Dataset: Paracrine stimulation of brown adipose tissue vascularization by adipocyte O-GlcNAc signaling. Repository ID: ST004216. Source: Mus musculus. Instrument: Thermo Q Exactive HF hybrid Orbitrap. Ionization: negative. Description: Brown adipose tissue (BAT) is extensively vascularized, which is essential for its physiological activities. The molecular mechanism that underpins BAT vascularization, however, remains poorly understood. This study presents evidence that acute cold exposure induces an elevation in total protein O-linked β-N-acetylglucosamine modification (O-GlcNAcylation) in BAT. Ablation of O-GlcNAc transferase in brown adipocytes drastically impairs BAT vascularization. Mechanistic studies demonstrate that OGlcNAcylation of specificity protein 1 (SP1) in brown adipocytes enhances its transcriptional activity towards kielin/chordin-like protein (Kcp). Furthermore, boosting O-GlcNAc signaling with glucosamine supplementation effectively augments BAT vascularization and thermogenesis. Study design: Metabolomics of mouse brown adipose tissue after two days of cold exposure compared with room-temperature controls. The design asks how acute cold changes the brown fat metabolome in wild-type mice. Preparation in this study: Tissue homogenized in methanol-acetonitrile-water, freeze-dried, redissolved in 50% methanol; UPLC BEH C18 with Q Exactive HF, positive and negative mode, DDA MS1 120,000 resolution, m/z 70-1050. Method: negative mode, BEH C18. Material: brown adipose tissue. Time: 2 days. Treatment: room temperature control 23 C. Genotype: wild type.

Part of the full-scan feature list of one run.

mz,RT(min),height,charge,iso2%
316.9478,10.20,1.8e5,-,-
714.5097,10.20,1.6e5,1,12
585.5099,10.20,1.6e5,1,14
391.2077,10.20,1.1e5,1,-
666.5368,10.20,1.0e5,-,-
174.9561,10.20,9.1e4,-,-
459.1949,10.20,6.8e4,-,-
256.2282,10.20,6.1e4,-,-
355.1581,10.20,5.4e4,-,-
353.2154,10.20,5.2e4,-,-
349.2418,10.20,4.1e4,-,-
527.1817,10.20,3.8e4,-,-
735.5217,10.20,3.7e4,-,-
97.0118,10.20,3.4e4,-,-
179.0562,10.20,3.3e4,-,-
533.4542,10.20,3.2e4,-,-
407.1873,10.20,2.4e4,-,-
452.9224,10.20,2.3e4,-,-
771.5215,10.20,2.2e4,-,-
94.9808,10.20,2.0e4,-,-
187.9419,10.20,1.6e4,-,-
165.0153,10.20,1.5e4,-,-
267.1433,10.20,1.4e4,-,-
642.3634,10.21,2.2e5,1,13
450.2986,10.21,1.9e5,-,-
552.3657,10.21,5.6e4,-,-
613.3372,10.21,5.4e4,-,-
416.2029,10.21,5.1e4,-,-
442.1662,10.21,2.6e4,-,-
511.4727,10.21,2.6e4,-,-
736.4935,10.21,1.8e4,-,-
782.4980,10.21,1.7e4,-,-
243.1963,10.21,1.4e4,-,-
437.2003,10.21,1.2e4,-,-
283.2276,10.21,1.2e4,-,-
464.3142,10.22,3.0e4,-,-
340.2103,10.22,2.5e4,-,-
833.5170,10.22,1.6e4,-,-
465.2983,10.23,1.7e5,1,-
531.4289,10.23,1.2e5,1,28
102.9568,10.23,6.8e4,-,-
558.4490,10.23,4.6e4,-,-
423.2515,10.24,1.5e5,1,-
137.0245,10.24,4.4e4,-,-
88.8176,10.24,3.7e4,-,-
612.3531,10.24,3.6e4,-,-
391.2408,10.24,3.5e4,-,-
146.9661,10.24,2.6e4,-,-
157.0119,10.24,2.3e4,-,-
480.3261,10.24,1.9e4,-,-
393.2851,10.24,1.4e4,-,-
166.9825,10.24,1.4e4,-,-
167.0348,10.24,1.2e4,-,-
480.3299,10.25,3.0e4,-,-
442.3534,10.25,1.9e4,-,-
617.2888,10.25,1.7e4,-,-
366.2261,10.26,8.3e4,-,-
104.9538,10.26,2.4e4,-,-
365.3061,10.26,2.1e4,-,-
814.5028,10.26,1.5e4,-,-
208.1454,10.26,1.2e4,-,-
391.2620,10.27,2.5e5,-,-
393.2588,10.27,7.7e4,-,-
553.1969,10.27,4.4e4,-,-
897.5693,10.27,4.0e4,-,-
832.5131,10.27,3.0e4,-,-
387.1142,10.27,1.5e4,-,-
167.0349,10.27,1.2e4,-,-
401.2906,10.28,1.8e5,1,-
488.3139,10.28,9.4e4,-,-
485.2100,10.28,8.8e4,1,-
468.1818,10.28,5.3e4,1,-
94.9808,10.28,5.0e4,-,-
857.5221,10.28,5.0e4,-,-
229.1443,10.28,4.7e4,-,-
101.9338,10.28,3.2e4,-,-
653.4747,10.28,2.2e4,-,-
168.9488,10.28,2.1e4,-,-
150.0020,10.28,1.9e4,-,-
87.3105,10.28,1.6e4,-,-
279.9494,10.29,2.0e5,-,-
282.2426,10.29,1.8e5,3,-
282.5560,10.29,1.8e5,-,-
585.4864,10.29,1.8e5,1,-
351.2903,10.29,1.6e5,1,-
281.9305,10.29,1.3e5,-,-
70.5648,10.29,9.2e4,-,-
381.1739,10.29,7.7e4,-,-
269.1313,10.29,6.4e4,-,-
180.0337,10.29,5.6e4,-,-
637.5420,10.29,5.5e4,-,-
309.1743,10.29,5.5e4,-,-
596.3572,10.29,5.3e4,-,-
772.3271,10.29,5.0e4,-,-
808.5131,10.29,4.8e4,-,-
353.2154,10.29,4.5e4,-,-
421.1866,10.29,4.5e4,-,-
319.2221,10.29,4.2e4,-,-
322.1144,10.29,3.9e4,-,-
152.9864,10.29,3.5e4,-,-
832.6081,10.29,3.4e4,-,-
282.8767,10.29,3.3e4,-,-
77.7935,10.29,3.3e4,-,-
183.0101,10.29,3.2e4,-,-
333.2623,10.29,3.1e4,-,-
367.2306,10.29,3.0e4,-,-
790.5031,10.29,3.0e4,-,-
353.2000,10.29,2.9e4,-,-
469.2661,10.29,2.9e4,-,-
81.2975,10.29,2.9e4,-,-
405.2679,10.29,2.8e4,-,-
375.2572,10.29,2.7e4,-,-
260.0149,10.29,2.6e4,-,-
393.2944,10.29,2.5e4,-,-
193.0353,10.29,2.3e4,-,-
183.0333,10.29,2.0e4,-,-
261.1343,10.29,1.9e4,-,-
94.3198,10.29,1.8e4,-,-
122.9070,10.29,1.8e4,-,-
376.9271,10.29,1.7e4,-,-
153.0194,10.29,1.7e4,-,-
790.5421,10.29,1.6e4,-,-
228.1604,10.29,1.2e4,-,-
450.2986,10.30,2.7e5,1,-
455.2498,10.30,2.2e5,-,-
506.3244,10.30,2.1e5,1,-
746.5146,10.30,2.0e5,1,13
704.3391,10.30,1.8e5,1,-
421.2260,10.30,1.2e5,1,-
317.2251,10.30,1.2e5,-,-
613.5245,10.30,9.7e4,1,-
181.0718,10.30,8.5e4,-,-
338.1973,10.30,8.1e4,-,-
125.0007,10.30,5.5e4,-,-
96.9696,10.30,5.2e4,-,-
282.5500,10.30,4.5e4,-,-
279.9551,10.30,4.3e4,-,-
627.5403,10.30,3.9e4,1,-
231.9316,10.30,3.5e4,-,-
581.5265,10.30,3.5e4,-,-
620.3749,10.30,3.4e4,-,-
302.9847,10.30,3.3e4,-,-
70.8151,10.30,3.2e4,-,-
128.9596,10.30,3.0e4,-,-
158.0823,10.30,2.9e4,-,-
411.2060,10.30,2.4e4,-,-
159.0664,10.30,2.4e4,-,-
285.2062,10.30,2.3e4,-,-
460.3299,10.30,2.3e4,-,-
810.5679,10.30,2.2e4,-,-
78.9590,10.30,2.1e4,-,-
692.6221,10.30,2.0e4,-,-
136.9914,10.30,1.8e4,-,-
508.3401,10.31,1.9e5,1,-
772.5319,10.31,1.3e5,1,-
142.0926,10.31,1.2e5,-,-
653.5847,10.31,6.0e4,1,-
284.2552,10.31,5.3e4,-,-
804.6155,10.31,5.2e4,-,-
269.2121,10.31,4.8e4,-,-
112.0517,10.31,4.1e4,-,-
142.0510,10.31,3.7e4,-,-
635.5044,10.31,3.4e4,-,-
233.1545,10.31,2.6e4,-,-
399.2514,10.32,2.5e5,1,-
82.8175,10.32,1.2e5,-,-
558.3335,10.32,8.2e4,-,-
247.9788,10.32,4.4e4,-,-
142.0944,10.32,4.0e4,-,-
114.0560,10.32,2.5e4,-,-
118.9926,10.32,1.7e4,-,-
120.0793,10.33,1.4e5,-,-
161.0457,10.33,1.1e5,-,-
1003.6747,10.33,4.3e4,-,-
120.0806,10.33,3.6e4,-,-
626.3217,10.33,2.8e4,-,-
120.3301,10.33,2.7e4,-,-
365.3060,10.33,2.0e4,-,-
481.3301,10.33,1.6e4,-,-
616.2857,10.34,1.1e5,1,-
538.2673,10.34,2.7e4,-,-
564.2712,10.34,1.4e4,-,-
213.1132,10.34,1.4e4,-,-
283.1912,10.34,1.2e4,-,-
760.4955,10.35,4.7e4,1,-
684.2744,10.35,3.7e4,-,-
565.2876,10.35,3.2e4,-,-
301.2172,10.35,1.7e4,-,-
269.2483,10.36,6.8e4,-,-
279.2241,10.36,1.2e4,-,-
791.5071,10.37,1.1e4,-,-
594.3776,10.38,1.1e5,1,-
626.3688,10.38,3.9e4,1,-
831.5965,10.38,2.8e4,-,-
319.2641,10.38,2.4e4,-,-
662.3657,10.38,1.7e4,-,-
809.5175,10.38,1.6e4,-,-
840.5200,10.38,1.1e4,-,-
506.3246,10.40,1.8e5,1,-
833.5197,10.40,2.6e4,1,-
574.3129,10.40,1.9e4,-,-
347.2203,10.40,1.3e4,-,-
815.5064,10.40,1.2e4,-,-
242.1760,10.41,8.1e4,1,-
830.5882,10.41,5.6e4,-,-
407.1874,10.42,2.7e4,1,-
381.2799,10.42,1.2e4,-,-
375.2516,10.43,2.2e5,1,4
403.2641,10.43,2.1e5,1,-
392.2417,10.43,7.0e4,1,-
443.2388,10.43,5.2e4,-,-
76.8174,10.43,2.8e4,-,-
353.2696,10.43,2.5e4,-,-
511.2260,10.43,2.4e4,-,-
655.4224,10.43,1.8e4,-,-
854.5955,10.43,1.7e4,1,-
365.2228,10.43,1.6e4,-,-
639.5400,10.43,1.5e4,-,-
469.2656,10.44,8.4e4,1,-
898.5788,10.44,1.6e4,-,-
423.2602,10.44,1.3e4,-,-
459.2371,10.44,1.2e4,-,-
269.2483,10.46,1.1e5,1,-
337.2360,10.46,2.6e4,-,-
965.5578,10.46,1.6e4,-,-
659.5508,10.46,2.0e5,1,28
686.5713,10.46,8.8e4,1,8
623.5746,10.47,2.3e4,-,-
165.0409,10.47,2.3e4,-,-
425.2671,10.47,1.6e4,-,-
494.3247,10.49,2.9e4,-,-
379.3215,10.49,1.4e4,-,-
896.5665,10.50,6.4e4,-,-
964.5546,10.50,2.8e4,-,-
814.5029,10.50,2.2e4,-,-
475.3386,10.50,2.0e4,-,-
372.3118,10.51,1.1e5,1,-
174.0020,10.51,3.2e4,-,-
362.2830,10.51,2.3e4,-,-
552.3658,10.51,2.0e4,-,-
883.5376,10.53,4.2e4,1,-
532.3013,10.54,1.3e5,1,-
600.2894,10.54,5.8e4,1,-
668.2779,10.54,2.2e4,-,-
116.0805,10.54,1.4e4,-,-
522.2727,10.54,1.3e4,-,-
459.3265,10.55,1.5e5,1,-
363.2516,10.55,9.4e4,1,-
505.3316,10.55,8.7e4,1,-
380.2419,10.55,3.9e4,-,-
431.2388,10.55,1.6e4,-,-
499.2261,10.55,1.3e4,-,-
752.5271,10.55,1.2e4,-,-
582.3779,10.56,7.1e4,1,-
447.3325,10.56,1.2e4,-,-
479.2236,10.57,2.7e4,-,-
477.3428,10.57,2.7e4,-,-
489.2523,10.57,2.0e4,-,-
167.9749,10.58,2.4e4,-,-
232.9865,10.58,1.7e4,-,-
242.9433,10.58,1.6e4,-,-
367.2440,10.59,1.0e5,1,36
421.2990,10.59,1.7e4,-,-
736.4939,10.60,3.2e4,-,-
520.9096,10.60,1.4e4,-,-
300.9739,10.60,1.2e4,-,-
490.3299,10.61,3.6e4,1,-
452.9225,10.61,2.6e4,-,-
414.8990,10.61,1.2e4,-,-
407.2954,10.62,1.3e5,1,-
897.4933,10.62,2.8e4,-,-
117.0558,10.62,1.6e4,-,-
115.9207,10.64,9.0e4,-,-
297.2796,10.64,2.1e4,-,-
737.4975,10.64,1.3e4,-,-
921.4927,10.64,1.2e4,-,-
745.5042,10.65,8.0e4,-,-
467.2862,10.65,3.7e4,-,-
786.5686,10.65,1.8e4,1,-
466.3300,10.65,1.3e4,-,-
871.4781,10.65,1.2e4,-,-
492.9146,10.66,1.7e4,-,-
99.0088,10.66,1.6e4,-,-
876.5020,10.66,1.3e4,1,-
333.2798,10.67,1.7e5,1,-
383.2954,10.67,2.8e4,-,-
396.9328,10.67,2.2e4,-,-
856.6117,10.67,1.6e4,-,-
447.1433,10.67,1.3e4,-,-
813.4929,10.67,1.3e4,-,-
699.5187,10.68,2.5e4,-,-
379.3216,10.68,1.4e4,-,-
505.3317,10.69,6.4e4,1,-
328.9454,10.69,3.8e4,-,-
260.9578,10.69,3.7e4,-,-
457.3337,10.69,1.3e4,-,-
495.3032,10.70,3.5e4,1,34
186.9295,10.70,2.2e4,-,-
365.1403,10.70,1.7e4,-,-
278.1840,10.70,1.3e4,-,-
455.3182,10.70,1.3e4,-,-
723.5969,10.71,9.3e4,1,12
859.5382,10.71,5.7e4,1,16
384.9352,10.71,5.0e4,-,-
254.9167,10.71,2.3e4,-,-
722.6008,10.71,2.1e4,-,-
831.6620,10.71,1.4e4,-,-
698.5152,10.72,5.5e4,-,-
641.5734,10.72,2.5e4,1,-
180.9731,10.73,1.7e5,-,-
316.9478,10.73,1.6e5,1,-
102.9568,10.73,1.5e5,-,-
104.9539,10.73,4.8e4,-,-
383.1894,10.73,2.9e4,-,-
623.2025,10.73,1.4e4,-,-
233.0066,10.73,1.3e4,-,-
451.3250,10.73,1.2e4,-,-
368.2417,10.74,1.1e5,1,-
419.2389,10.74,7.4e4,1,-
329.2696,10.74,5.2e4,1,-
487.2260,10.74,4.4e4,1,-
70.8173,10.74,2.9e4,-,-
555.2143,10.74,2.6e4,-,-
589.5177,10.74,2.6e4,1,-
481.3304,10.74,1.8e4,-,-
750.5481,10.74,1.5e4,-,-
483.2810,10.74,1.3e4,-,-
309.1743,10.74,1.2e4,-,-
897.4931,10.75,3.3e4,1,-
341.2227,10.75,2.8e4,-,-
470.1975,10.75,1.3e4,-,-
919.4746,10.75,1.2e4,-,-
1014.4814,10.77,1.2e4,-,-
945.4917,10.78,8.1e4,1,-
572.5013,10.78,3.3e4,-,-
393.3373,10.78,3.0e4,-,-
766.5435,10.78,1.3e4,1,-
461.2489,10.79,7.5e4,2,-
723.4988,10.79,1.5e4,1,-
712.4945,10.80,4.8e4,1,-
800.5477,10.80,4.0e4,1,-
884.5668,10.80,1.3e4,1,-
359.2955,10.81,7.8e4,1,-
816.5786,10.81,6.0e4,-,-
748.5331,10.81,5.7e4,1,-
493.3546,10.81,1.4e4,-,-
874.5640,10.82,1.1e5,1,16
571.4978,10.82,9.3e4,-,-
573.4942,10.82,2.7e4,1,-
942.5523,10.82,2.4e4,1,-
971.5090,10.82,1.2e4,1,-
513.2415,10.83,2.8e4,-,-
409.2049,10.83,2.2e4,-,-
581.2299,10.83,1.4e4,-,-
377.2672,10.84,2.7e5,1,-
491.3589,10.84,2.5e5,1,-
394.2574,10.84,1.1e5,1,-
598.5165,10.84,7.4e4,1,11
445.2545,10.84,6.5e4,1,-
355.2854,10.84,4.2e4,1,-
817.5819,10.84,3.3e4,1,-
77.3213,10.84,2.9e4,-,-
367.2384,10.84,2.8e4,-,-
641.5502,10.84,1.9e4,-,-
463.2886,10.84,1.5e4,-,-
596.3934,10.85,2.2e4,1,-
854.4999,10.86,2.6e4,1,-
775.6003,10.86,1.8e4,-,-
812.5844,10.86,1.4e4,1,-
311.2952,10.86,1.1e4,-,-
786.5112,10.87,1.2e5,1,14
728.5255,10.87,1.6e4,1,-
790.5422,10.87,1.4e4,-,-
790.5036,10.87,1.2e4,-,-
915.6017,10.89,1.7e4,1,-
945.4920,10.93,9.6e4,1,15
1013.4778,10.93,2.5e4,1,-
461.2489,10.94,8.3e4,2,-
771.5218,10.94,1.9e4,-,-
465.3041,10.97,1.8e5,1,3
533.2910,10.97,2.7e4,1,-
883.5379,10.98,2.9e4,1,-
381.2596,10.99,3.7e4,1,35
305.0817,10.99,2.9e4,-,-
778.5638,11.00,9.8e4,1,12
846.5521,11.00,2.4e4,-,-
926.5216,11.00,1.7e4,-,-
492.3456,11.01,3.9e4,-,-
226.9659,11.01,1.3e4,-,-
914.5381,11.01,1.3e4,1,-
461.1588,11.01,1.3e4,-,-
335.2954,11.02,5.3e4,1,-
393.3372,11.02,2.0e4,-,-
199.1340,11.02,1.5e4,-,-
824.5475,11.03,2.5e4,1,-
745.5043,11.04,3.2e4,-,-
385.3111,11.04,1.3e4,-,-
847.5556,11.04,1.2e4,-,-
736.4942,11.05,2.8e4,-,-
378.2766,11.05,1.3e4,-,-
